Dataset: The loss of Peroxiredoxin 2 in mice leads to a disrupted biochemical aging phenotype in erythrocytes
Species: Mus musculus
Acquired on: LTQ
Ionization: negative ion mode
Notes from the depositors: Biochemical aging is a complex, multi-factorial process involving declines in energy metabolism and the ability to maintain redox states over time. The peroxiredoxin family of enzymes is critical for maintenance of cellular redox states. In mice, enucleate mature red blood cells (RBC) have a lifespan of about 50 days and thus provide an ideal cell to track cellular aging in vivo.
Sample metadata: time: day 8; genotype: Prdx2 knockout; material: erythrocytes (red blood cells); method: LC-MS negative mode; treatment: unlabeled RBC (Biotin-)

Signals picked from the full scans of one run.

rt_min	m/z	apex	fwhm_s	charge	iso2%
5.36	802.4	9.1e3	3	1	-
5.36	887.4	8.3e3	7	-	-
5.36	793.8	6.4e3	2	-	-
5.36	653.3	6.3e3	2	-	-
5.36	142.5	4.6e3	3	-	-
5.36	661.6	1.9e3	4	-	-
5.37	517.0	9.5e3	2	-	-
5.37	265.3	9.3e3	5	-	-
5.37	417.4	6.0e3	8	-	-
5.37	378.0	5.1e3	2	-	-
5.37	236.3	4.5e3	7	-	-
5.37	774.5	4.1e3	3	-	-
5.37	866.9	3.9e3	3	-	-
5.37	216.4	3.7e3	3	-	-
5.38	590.5	1.2e4	2	1	-
5.38	385.3	1.0e4	2	-	-
5.38	656.5	8.9e3	3	-	-
5.38	323.5	8.2e3	8	-	-
5.38	736.5	6.9e3	11	-	-
5.38	876.7	6.6e3	3	-	-
5.38	518.6	5.5e3	4	-	-
5.38	383.2	5.2e3	3	-	-
5.38	395.5	5.2e3	4	-	-
5.38	540.7	3.6e3	3	-	-
5.38	740.3	3.6e3	2	-	-
5.38	204.2	3.6e3	13	-	-
5.38	676.9	3.1e3	3	-	-
5.38	328.6	1.4e4	4	-	-
5.38	437.4	1.1e4	2	-	-
5.38	566.5	1.0e4	3	-	-
5.38	457.3	8.9e3	4	-	-
5.38	458.4	6.3e3	8	-	-
5.38	266.4	5.8e3	4	-	-
5.38	412.5	4.4e3	2	-	-
5.39	425.3	1.5e4	4	-	-
5.39	859.3	1.3e4	2	-	-
5.39	453.4	1.1e4	3	-	-
5.39	636.3	6.9e3	2	-	-
5.39	457.5	5.4e3	4	-	-
5.39	224.2	4.5e3	6	-	-
5.39	879.8	4.0e3	4	-	-
5.39	449.4	3.5e3	2	-	-
5.39	142.2	3.4e3	4	-	-
5.39	752.5	2.9e3	4	-	-
5.40	520.2	1.5e4	2	1	-
5.40	429.3	1.5e4	2	-	-
5.40	287.2	8.6e3	5	-	-
5.40	494.4	5.2e3	6	-	-
5.40	763.4	4.6e3	4	-	-
5.40	670.5	4.0e3	5	-	-
5.40	743.6	2.7e3	3	-	-
5.40	664.2	2.6e3	5	-	-
5.40	765.2	2.4e3	2	-	-
5.40	430.3	1.1e4	2	-	-
5.40	595.4	1.0e4	3	-	-
5.40	307.3	9.2e3	7	-	-
5.40	389.0	6.9e3	9	-	-
5.40	421.5	5.9e3	6	-	-
5.40	854.2	5.1e3	2	-	-
5.40	776.5	4.4e3	2	-	-
5.40	432.2	3.8e3	9	-	-
5.40	461.7	2.7e3	4	-	-
5.40	786.5	2.4e3	3	-	-
5.41	116.2	8.0e3	6	-	-
5.41	653.4	7.4e3	1	1	-
5.41	849.3	6.3e3	5	-	-
5.41	750.7	5.9e3	4	-	-
5.41	585.2	5.3e3	3	-	-
5.41	855.5	3.6e3	2	-	-
5.41	903.9	3.5e3	4	-	-
5.41	794.5	7.1e3	3	-	-
5.41	723.5	4.2e3	10	-	-
5.41	682.2	3.3e3	2	-	-
5.42	499.4	1.0e4	1	-	-
5.42	210.2	8.6e3	1	-	-
5.42	773.4	7.5e3	3	-	-
5.42	478.6	6.5e3	10	-	-
5.42	857.5	6.5e3	2	-	-
5.42	433.3	5.8e3	6	-	-
5.42	100.3	5.6e3	6	-	-
5.42	361.3	5.2e3	2	-	-
5.42	918.5	4.9e3	3	-	-
5.42	542.4	4.8e3	2	-	-
5.42	411.3	4.8e3	4	-	-
5.42	726.6	4.7e3	3	-	-
5.42	553.6	3.8e3	4	-	-
5.42	755.3	3.8e3	3	-	-
5.42	827.5	3.5e3	3	-	-
5.43	400.3	1.4e4	4	-	-
5.43	861.1	1.3e4	4	-	-
5.43	413.0	1.1e4	2	-	-
5.43	350.2	1.1e4	2	-	-
5.43	607.9	1.0e4	2	-	-
5.43	342.4	8.0e3	3	-	-
5.43	556.0	7.7e3	7	-	-
5.43	812.5	7.7e3	2	-	-
5.43	468.4	7.6e3	4	-	-
5.43	358.6	7.4e3	4	-	-
5.43	390.5	5.0e3	4	-	-
5.43	721.5	5.0e3	3	-	-
5.43	609.6	4.8e3	4	-	-
5.43	501.4	4.6e3	4	-	-
5.43	610.5	4.6e3	3	-	-
5.43	749.9	4.4e3	3	-	-
5.43	470.5	4.4e3	2	-	-
5.43	901.3	4.0e3	6	-	-
5.43	526.8	3.8e3	3	-	-
5.43	644.7	3.5e3	5	-	-
5.43	439.3	1.5e4	3	-	-
5.43	235.2	7.9e3	7	-	-
5.43	357.8	7.9e3	4	-	-
5.43	478.2	5.7e3	4	-	-
5.43	754.3	4.2e3	4	-	-
5.44	337.4	1.0e4	10	-	-
5.44	636.7	9.3e3	2	-	-
5.44	440.3	8.1e3	2	-	-
5.44	621.4	7.7e3	3	-	-
5.44	888.3	7.6e3	6	-	-
5.44	441.3	7.3e3	3	-	-
5.44	876.5	7.3e3	4	-	-
5.44	377.4	6.0e3	3	-	-
5.44	665.5	4.9e3	4	-	-
5.44	696.3	3.8e3	3	-	-
5.44	471.3	1.2e4	2	-	-
5.44	506.3	1.0e4	3	-	-
5.44	858.3	9.9e3	10	-	-
5.44	793.6	8.8e3	5	-	-
5.44	443.4	5.2e3	1	-	-
5.44	391.3	5.1e3	4	-	-
5.44	411.6	4.9e3	4	-	-
5.44	720.5	2.5e3	4	-	-
5.44	652.9	2.4e3	3	-	-
5.45	407.1	1.4e4	5	-	-
5.45	147.2	9.4e3	16	-	-
5.45	811.5	9.1e3	6	-	-
5.45	774.4	8.9e3	2	1	-
5.45	637.7	6.9e3	2	-	-
5.46	195.2	1.0e4	20	-	-
5.46	859.1	9.7e3	7	-	-
5.46	338.5	8.9e3	4	-	-
5.46	664.2	8.9e3	3	-	-
5.46	389.4	8.5e3	3	-	-
5.46	167.2	1.3e4	17	-	-
5.46	359.3	1.2e4	6	-	-
5.46	454.5	1.2e4	3	-	-
5.46	882.0	7.9e3	3	-	-
5.46	843.9	7.6e3	3	-	-
5.46	382.4	7.2e3	7	-	-
5.46	836.5	6.7e3	2	-	-
5.46	639.2	5.3e3	3	-	-
5.46	275.3	5.1e3	2	-	-
5.46	806.6	3.9e3	4	-	-
5.46	581.3	3.7e3	2	-	-
5.46	552.6	3.5e3	2	-	-
5.46	623.6	2.7e3	2	-	-
5.47	225.1	1.3e4	3	-	-
5.47	808.1	1.2e4	4	-	-
5.47	505.6	1.0e4	10	-	-
5.47	160.2	8.9e3	2	-	-
5.47	470.0	7.9e3	3	-	-
5.47	854.3	7.6e3	5	-	-
5.47	544.5	6.9e3	2	-	-
5.47	237.2	6.9e3	9	-	-
5.47	889.1	6.5e3	2	-	-
5.47	260.1	6.0e3	3	-	-
5.47	216.2	4.7e3	4	-	-
5.48	230.2	1.4e4	5	-	-
5.48	249.2	1.4e4	2	-	-
5.48	667.8	1.4e4	4	-	-
5.48	420.4	1.3e4	4	-	-
5.48	109.1	1.3e4	12	-	-
5.48	201.2	1.3e4	10	-	-
5.48	588.2	1.2e4	1	-	-
5.48	222.2	1.2e4	2	-	-
5.48	132.3	1.2e4	2	-	-
5.48	396.5	1.1e4	7	-	-
5.48	371.3	1.1e4	5	-	-
5.48	479.6	1.1e4	2	-	-
5.48	574.2	1.0e4	3	-	-
5.48	525.4	1.0e4	3	-	-
5.48	837.5	9.8e3	3	-	-
5.48	379.3	9.6e3	7	-	-
5.48	752.3	9.5e3	3	-	-
5.48	796.3	8.5e3	4	-	-
5.48	408.3	7.5e3	4	-	-
5.48	695.0	7.4e3	3	-	-
5.48	495.3	7.0e3	4	-	-
5.48	651.7	6.3e3	5	-	-
5.48	737.5	6.1e3	2	1	-
5.48	308.3	5.9e3	4	-	-
5.48	945.3	5.3e3	4	-	-
5.48	618.6	3.9e3	3	-	-
5.48	262.3	3.5e3	2	-	-
5.49	207.1	1.3e4	6	-	-
5.49	805.4	1.3e4	2	-	-
5.49	536.9	1.3e4	3	-	-
5.49	791.6	1.2e4	4	-	-
5.49	468.8	1.0e4	2	-	-
5.49	397.3	9.4e3	7	-	-
5.49	367.4	9.3e3	7	-	-
